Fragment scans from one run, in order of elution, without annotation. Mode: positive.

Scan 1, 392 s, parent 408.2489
Small	260.1768 308.3717 345.3806 373.3300 374.3474 390.3515 391.4384
Medium	360.2906 361.3126 362.3049 363.2847
Large	292.2256 332.2959

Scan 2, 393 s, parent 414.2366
Small	91.1018 132.9897 149.1761 220.1656 236.7600 262.0038
Medium	209.1164 211.1080 229.0793 313.1744 369.1801 397.2320
Large	330.2172 414.2357

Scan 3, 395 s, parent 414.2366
Small	121.1203 169.1241 180.9305 199.0787 205.1708 269.0951 277.2557 279.1227 281.2711 286.3126 316.2693 328.2420 338.4026 372.3831 373.2169 378.1929 395.4221 414.2400
Medium	195.1617 211.2109 229.1242 256.1862 298.1072 311.2967 313.2882 333.2599 340.3829 351.3129 354.1849 356.2034 369.3723 379.4562 403.7722
Large	330.3385 396.3597 397.3578

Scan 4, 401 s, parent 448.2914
Small	165.1651 167.0651 184.0446 265.0898 267.1907 327.2718 332.3307 363.0766 413.2473
Medium	122.9704 137.0917 140.9120 175.1129 185.2011 235.1975 289.1685 290.1222 292.2906 347.4222 358.4004 360.6752 361.3211 369.3091 373.2610 375.3678 385.2638 386.4125 388.2879 401.3106
Large	283.0701 390.2682 402.3042 403.3135 430.3491 431.2955 432.2365

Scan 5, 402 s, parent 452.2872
Medium	90.9325 107.1258 156.0039 161.0031 210.1849 226.1810 257.2607 326.1651 388.2614
Large	389.2626

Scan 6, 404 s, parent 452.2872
Small	95.0107 101.1097 111.0685 145.0249 210.1809 218.9035 239.2263 245.0854 254.2618 324.3764 338.4060 351.3428 353.2805 355.3387 390.2843 401.2758 418.7077
Medium	226.1981 243.2792 278.2786 371.0482 375.2260 376.3029 378.4168 388.4424 392.2072 394.3616 406.3382 408.2686 409.8231 417.3006 444.1461
Large	389.3921 407.4246 434.4388 435.4232

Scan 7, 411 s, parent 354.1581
Small	74.0376 110.9845 167.1556 168.9033 191.2095 200.1377 220.0865 235.0747 253.2075 256.2292 261.1509 267.2897 268.1517 269.2702 283.0007 290.9254 292.1639 297.3649 311.2405 318.3529 326.2072
Medium	179.1467 214.1489 228.1377 236.2155 252.1729 258.1159 294.3057 296.3362 308.2868 309.2567 312.2077
Large	103.0868 175.1797 336.2770 337.3174

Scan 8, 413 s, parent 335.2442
Small	109.9392 136.9832 163.1232 167.1369 177.1722 185.2072 201.8371 207.1907 213.2569 234.1492 235.2220 239.1729 241.2302 249.3011 252.2202 273.3353 289.3402 291.3307 318.2220
Medium	153.1264 181.1608 201.1601 231.1941 233.1523 262.1373 271.2495 275.3157 276.1678 276.9036 293.2559 305.3312 307.2705
Large	250.9604 299.3281 303.3408 317.2829

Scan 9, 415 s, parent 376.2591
Small	100.9716 111.0347 143.0557 155.0752 165.0747 167.2029 171.1010 188.0638 188.8177 195.0843 215.1064 271.2414 316.1818 319.3286 325.0345 330.3213 344.3595 348.0842
Medium	122.9956 199.1517 209.2162 245.1140 273.3079 275.2255 292.2318 331.1953 332.3208 341.2729 357.3656 359.3695
Large	293.2029 295.3205 302.1820 313.1743 320.2898 358.2628

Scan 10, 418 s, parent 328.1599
Small	116.0701 126.8353 149.0143
Medium	144.9771 147.1850 175.0602 183.1275 188.0808 192.1646 197.1833 198.0479 208.0888 225.1168 229.2806 230.1588 240.2841 245.1461 253.0633 254.2429 265.2213 267.9936 270.2390 272.2260 282.3095 283.9494 287.2445 292.1890 293.2534 296.3325
Large	238.1987 250.9562 252.0782 269.1436 283.2736 310.3307 311.2351

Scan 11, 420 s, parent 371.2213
Small	105.0697 111.0438 123.0417 129.0547 135.9544 139.0726 140.8687 181.0840 183.0626 195.1000 197.0801 225.1465 239.1292 255.1201 289.3170 311.1842 339.9958
Medium	181.1198 239.1619 297.2037 311.2180
Large	268.2635 326.1632

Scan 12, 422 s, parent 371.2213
Small	89.0338 123.0701 133.0760 147.1171 149.1136 177.1519 181.1727 195.1756 197.0574 228.2502 255.2118 257.2669 270.8894 283.3371 293.3279 298.2444 310.3536 313.3172 314.2979 327.1510 335.3951 336.0843 339.2120 356.2000
Medium	129.0505 239.2186 259.2900 297.2735 311.2600 325.2246 353.3152 354.2737 355.2037
Large	268.2954 326.2271

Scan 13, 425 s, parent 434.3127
Small	106.1025 118.9099 143.0832 207.1728 264.1604 266.1502 267.1223 268.1617 269.2679 282.1939 283.2527 306.1837 318.2636 325.0694 332.2878 336.2667 349.2173 350.1286 370.3125 371.3446 374.1764 385.1292 387.2215 399.3324 401.3669 402.4288 406.3893 425.2242
Medium	292.1877 417.2351
Large	376.2912 388.2857 389.1971 392.3615 416.2091

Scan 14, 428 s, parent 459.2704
Medium	125.0671 139.0468 181.1459 209.0848 225.7413 251.1896 255.1824 287.2256 291.3278 309.3195 311.2711 313.3025 327.2912 339.3405 343.2925 347.3418 353.4211 361.2815 369.3651 370.4140 373.2285 374.3860 377.3357 383.4169 385.4268 387.1824 401.3416 424.3774 439.3365 440.3028
Large	371.4100 399.2375 403.3122 427.3795 441.4243 442.3624

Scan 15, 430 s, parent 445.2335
Small	139.0537 183.1807 195.2329 198.0508 213.1334 239.2357 271.2888 275.1947 342.4220 343.2492 355.1421 357.3904 359.1306 362.3493 376.4095 386.3656 388.3968 403.4387 411.3770 430.0435 436.8075
Medium	297.1760 311.2923 329.3665 341.1412 347.3708 353.3649 369.3096 371.3136 387.3346 399.3791 400.3505 410.3325 426.8904
Large	385.3456 429.1050

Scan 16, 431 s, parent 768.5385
Small	519.6078
Medium	184.0940 193.1356 228.1267 292.2230 306.9628 407.1902 410.0281 474.3940 495.1612 506.6584 529.8832 534.0751 569.2359 591.8582 680.5580 683.6590 692.1699 696.4454 697.6151 704.6440 709.6548 722.8109 731.4206 732.4932 739.3495
Large	392.4111 393.4133 512.7281 598.8074 650.5270 671.1019 724.1287 736.8582 750.1398 751.6069

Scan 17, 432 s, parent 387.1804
Small	80.9917 96.9813 102.9955 109.0051 137.0099 144.9587 187.0730 203.1269 215.0395 241.1011 245.0704 369.2166
Medium	118.9467 126.9751 233.0483 263.0569 265.1034
Large	105.0035 281.0663

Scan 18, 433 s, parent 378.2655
Small	276.2055
Medium	209.1085 210.1189 295.2154 302.2491 304.2238 360.3211
Large	293.2571 294.2462 303.2346 359.2980

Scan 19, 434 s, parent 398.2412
Small	88.1051 149.1850 170.1110 183.0839 204.1779 227.1763 251.1939 253.2064 255.2899 265.1653 266.2744 277.2413 281.2220 285.0616 296.2856 297.3289 304.2798 306.2318 313.0824 321.2727 324.2076 325.3444 328.1798 337.6549 338.3004 340.2991 342.0655 362.3581 366.3050 369.3848 389.0120
Medium	326.3004 352.2739 353.3068
Large	380.2835 381.4054

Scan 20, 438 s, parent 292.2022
Small	75.0723 115.1115 124.0600 149.0680 161.9367 164.1962 166.1377 168.1651 187.2037 190.1066 195.2088 196.2455 215.8925 219.2541 227.0806 230.2521 233.1130 245.9732 248.2589 255.3141 257.3066 260.2142 277.0043
Medium	218.1562 236.0884 264.1307
Large	209.1136 210.1541 274.2276 275.2223

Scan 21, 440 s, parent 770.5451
Small	184.0262 708.7715
Medium	315.1925 322.0202 339.6957 377.3963 384.0317 455.5024 466.4232 503.4057 520.9317 525.5137 556.4929 566.2137 570.2167 595.3184 624.5035 639.1451 683.4338 685.5711 712.1988 713.1280 734.2447 753.6724
Large	353.2823 394.2481 395.3465 420.3548 565.5164 684.6785 687.3755 705.3929 711.4330 735.4677 752.8779

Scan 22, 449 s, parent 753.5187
Large	376.2977 377.2846 378.2696

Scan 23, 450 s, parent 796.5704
Medium	281.2885 441.1667 476.1661 501.4443 504.5736 566.6284 619.2720 642.5124 661.5155 695.1016 704.1411 714.7407 721.1646 751.5911 753.0109 777.0054
Large	311.3265 398.4297 399.3823 420.3363 421.3821 559.8636 662.7728 679.3856 736.0479 739.5463

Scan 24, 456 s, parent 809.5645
Small	520.6678 548.4276 705.1147 723.5380 725.4259 749.4832 751.4564 773.8642
Medium	207.9311 362.0791 493.3615 562.2150 571.0925 622.4402 639.1024 711.6917 712.9619 721.4744 758.6954 765.8609 771.7599
Large	433.4683 434.3199 563.2091 750.7145 791.2812

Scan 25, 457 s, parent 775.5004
Large	398.2413 399.2449 400.2475

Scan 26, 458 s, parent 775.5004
Large	398.3052 399.3210 400.3166

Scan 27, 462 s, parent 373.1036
Medium	97.0725 135.9735 197.1145 215.2483 227.7619 247.9998 341.2317
Large	123.0419 139.0729 197.0797 313.1994

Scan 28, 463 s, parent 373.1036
Medium	109.1247 123.1058 124.0075 138.0630 147.1955 165.1080 170.1983 187.1843 211.1620 216.1978 221.1302 243.2794 255.2842 257.7970 259.2402 285.2422 287.2932 289.2142 297.2993 298.2155 299.3109 310.3792 315.3443 317.1990 327.2918 341.3641 354.2925
Large	197.1939 225.2836 239.2010 271.1342 313.3462 337.6705 355.3530 356.3058 357.1960

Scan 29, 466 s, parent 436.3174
Small	150.9485 166.9203 204.1414 238.2609 278.0261 317.1391 321.2955 335.2082 336.3438 348.3665 349.3459 390.3131 391.4475 400.3718 404.4448 419.4149
Medium	418.5064
Large	376.3126 377.3130 378.3770

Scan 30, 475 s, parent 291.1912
Small	133.0862 141.0817 163.1761 173.1447 175.0996 190.1605 199.2176 201.2079 205.1378 207.2193 229.1519 259.1108
Medium	127.1251 151.0829 153.0948 157.1406 169.1134 179.0889 185.2397 187.0476 189.1745 191.1657 203.2341 217.2460 219.1620 233.1687 234.1115 235.2861 245.1562 255.2785 263.2547
Large	149.0183 209.2120 231.2501 273.1912 274.3018

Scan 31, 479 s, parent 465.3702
Small	153.1310 197.0174 209.0982 228.9865 230.1032 237.2577 275.1679 278.1976 279.3252 301.1754 311.0766 325.1472 335.2724 348.2661 364.3723 374.4637 380.2396 391.4408 402.3895 418.2395 428.3419 429.4388 433.4354
Medium	250.2495 389.4578 393.3952 405.2848 407.2936 420.4571 421.5046 447.3327 448.4395 456.9580
Large	376.3258 377.3504 378.4190

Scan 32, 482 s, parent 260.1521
Small	81.0807 96.9729 109.1125 116.0880 138.1354 169.0210 174.0713 176.1690 178.0862 185.0531 185.9224 189.1948 197.0767 200.1351 212.1443 225.1620 227.0774
Medium	121.0869 130.1268 149.0133 150.0304 163.1228 175.1626 190.1750 202.2181 213.0411 215.1106 228.2341
Large	203.1377 204.0927 217.1336 218.1199 241.1779 242.2017 243.2155 245.1837

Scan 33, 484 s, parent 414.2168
Medium	119.0963 122.9794 124.9609 140.0682 147.9630 158.9863 166.1782 179.0542 195.1728 197.1660 208.1807 209.1911 223.1115 243.7236 253.2911 256.2468 258.1947 265.3026 296.1803 309.0312 329.3155 337.4060 338.0390 340.2439 349.3152 351.3256 353.3905 354.2478 355.1978 357.4145 372.4087
Large	226.1523 356.2565 379.3554 396.3466 397.3297

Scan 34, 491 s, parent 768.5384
Small	407.1860 539.9021 555.1039 651.3488 670.8351 750.6733
Medium	640.2760
Large	376.3660 393.2817 749.8895 751.6304

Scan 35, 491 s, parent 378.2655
Small	276.2948
Medium	209.1668 210.1183 302.1994 304.2203
Large	293.2068 294.2096 295.1939 303.2018 359.2654 360.2901

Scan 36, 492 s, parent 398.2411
Small	149.1444 154.1149 170.0849 194.1340 195.1715 196.1525 213.1400 216.1766 223.2697 227.1895 233.2878 239.2890 244.1912 263.2327 277.1109 297.2820 300.3658 324.2058 327.2764 341.0973 356.1146 375.4312 382.0164
Medium	247.1123 254.1403 296.1447 326.1045 335.3081 337.3738 338.8605 339.9775 351.8149 353.2494 366.3811
Large	380.2660 381.3559

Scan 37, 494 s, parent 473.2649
Medium	153.1133 163.1692 165.0831 252.2122 264.1814 269.2509 300.2892 329.2822 333.1149 344.1230 346.2879 353.3276 361.3486 371.2900 372.1467 376.4182 386.2678 391.2502 394.3738 399.4607 426.4645 429.2638 431.4419 441.4398 443.1658 445.6934 467.7440
Large	373.4296 374.3240 413.2812 415.3178 417.2883 428.4338 454.6719 455.4023 456.1419

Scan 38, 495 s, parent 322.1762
Small	97.9322 114.1026 128.1222 155.1101 156.1368 160.1709 171.1849 197.2140 200.0356 201.2191 204.1061 211.1935 219.1866 224.2136 225.2581 237.1327 238.1234 243.1077 246.1730 261.2376 265.1913 266.9636 275.1680 286.3170 287.2132 292.2430
Medium	248.2479 264.1829 276.2235 277.3230 278.1787 294.2647 303.2251 305.2845
Large	266.1828 304.2615

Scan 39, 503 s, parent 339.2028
Medium	109.1012 128.9539 146.0727 148.1466 149.0595 161.0406 169.0569 181.0837 193.1603 227.1637 265.1791 275.2382 278.8452 279.2368
Large	105.0334 217.0880 281.2587 296.8651 321.2429

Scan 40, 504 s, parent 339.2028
Small	83.0257 104.9872 138.0779 141.0050 149.0492 175.1600 176.8103 185.1010 193.1225 202.9297 211.1334 243.2249 257.1788 265.2773 271.1655 275.2119 277.1582 280.1431 291.2879 303.3036 309.1653
Medium	137.0338 207.0400 217.0879 237.1403 239.2733 251.1555 283.1774 293.3456 297.2973 307.2432 311.2248 322.3957
Large	279.2067 281.3159 321.3045

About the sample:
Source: Homo sapiens
Mass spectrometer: LTQ Orbitrap Velos
Study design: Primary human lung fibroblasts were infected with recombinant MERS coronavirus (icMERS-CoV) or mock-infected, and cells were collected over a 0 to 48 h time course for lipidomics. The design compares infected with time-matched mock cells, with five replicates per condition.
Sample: time: 0 h; material: primary lung fibroblasts; treatment: icMERS-CoV infection; method: lipidomics LC-MS/MS, positive mode, HSS T3, LTQ Orbitrap Velos
Project: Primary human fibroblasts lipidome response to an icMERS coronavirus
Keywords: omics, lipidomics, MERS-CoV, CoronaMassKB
